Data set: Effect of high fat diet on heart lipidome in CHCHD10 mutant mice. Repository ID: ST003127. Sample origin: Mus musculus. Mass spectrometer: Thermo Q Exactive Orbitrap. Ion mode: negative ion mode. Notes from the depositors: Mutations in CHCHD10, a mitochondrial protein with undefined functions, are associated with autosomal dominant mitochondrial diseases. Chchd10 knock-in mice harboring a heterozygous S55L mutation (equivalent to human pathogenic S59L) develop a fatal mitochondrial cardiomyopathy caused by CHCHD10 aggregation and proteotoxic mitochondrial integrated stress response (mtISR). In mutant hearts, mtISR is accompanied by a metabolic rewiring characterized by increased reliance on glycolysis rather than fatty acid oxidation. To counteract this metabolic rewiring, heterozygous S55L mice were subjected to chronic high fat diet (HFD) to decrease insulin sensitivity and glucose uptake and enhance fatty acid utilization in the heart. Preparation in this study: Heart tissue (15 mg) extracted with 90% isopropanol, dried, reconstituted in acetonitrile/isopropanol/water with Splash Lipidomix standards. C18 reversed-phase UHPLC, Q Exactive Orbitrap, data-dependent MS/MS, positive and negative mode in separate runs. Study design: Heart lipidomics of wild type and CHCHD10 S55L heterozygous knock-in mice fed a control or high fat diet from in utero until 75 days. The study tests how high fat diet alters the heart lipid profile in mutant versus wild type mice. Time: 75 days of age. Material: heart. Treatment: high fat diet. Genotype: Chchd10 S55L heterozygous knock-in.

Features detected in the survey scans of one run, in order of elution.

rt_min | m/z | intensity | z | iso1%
1.96 | 297.9851 | 1.0e5 | - | -
1.96 | 430.9336 | 1.0e5 | - | -
1.96 | 284.0985 | 9.9e4 | - | -
1.96 | 345.0463 | 7.1e4 | - | -
1.96 | 520.0170 | 6.0e4 | - | -
1.98 | 440.0286 | 6.2e5 | - | -
1.98 | 419.0215 | 5.8e5 | - | -
1.98 | 493.9686 | 5.0e5 | - | -
1.98 | 418.0008 | 4.9e5 | - | -
1.98 | 357.0892 | 4.9e5 | - | -
1.98 | 215.0328 | 4.7e5 | - | -
1.98 | 258.0750 | 4.6e5 | - | -
1.98 | 456.0021 | 4.5e5 | - | -
1.98 | 344.9363 | 4.5e5 | - | -
1.98 | 580.9723 | 4.1e5 | - | -
1.98 | 488.0026 | 4.0e5 | - | -
1.98 | 360.9105 | 3.7e5 | - | -
1.98 | 413.1426 | 3.6e5 | - | -
1.98 | 509.9042 | 3.6e5 | - | -
1.98 | 503.9763 | 3.6e5 | - | -
1.98 | 354.9657 | 3.5e5 | - | -
1.98 | 361.0204 | 3.5e5 | - | -
1.98 | 565.0448 | 3.2e5 | - | -
1.98 | 452.1379 | 3.1e5 | - | -
1.98 | 451.9458 | 3.1e5 | - | -
1.98 | 543.0623 | 3.1e5 | - | -
1.98 | 345.0973 | 3.0e5 | - | -
1.98 | 434.9961 | 3.0e5 | - | -
1.98 | 513.9621 | 3.0e5 | - | -
1.98 | 410.1276 | 2.9e5 | - | -
1.98 | 471.9868 | 2.9e5 | - | -
1.98 | 614.9166 | 2.9e5 | - | -
1.98 | 438.9273 | 2.9e5 | - | -
1.98 | 466.1234 | 2.9e5 | - | -
1.98 | 569.9078 | 2.8e5 | - | -
1.98 | 295.0007 | 2.8e5 | - | -
1.98 | 583.0954 | 2.7e5 | - | -
1.98 | 444.9814 | 2.7e5 | - | -
1.98 | 285.1127 | 2.7e5 | - | -
1.98 | 472.0545 | 2.6e5 | - | -
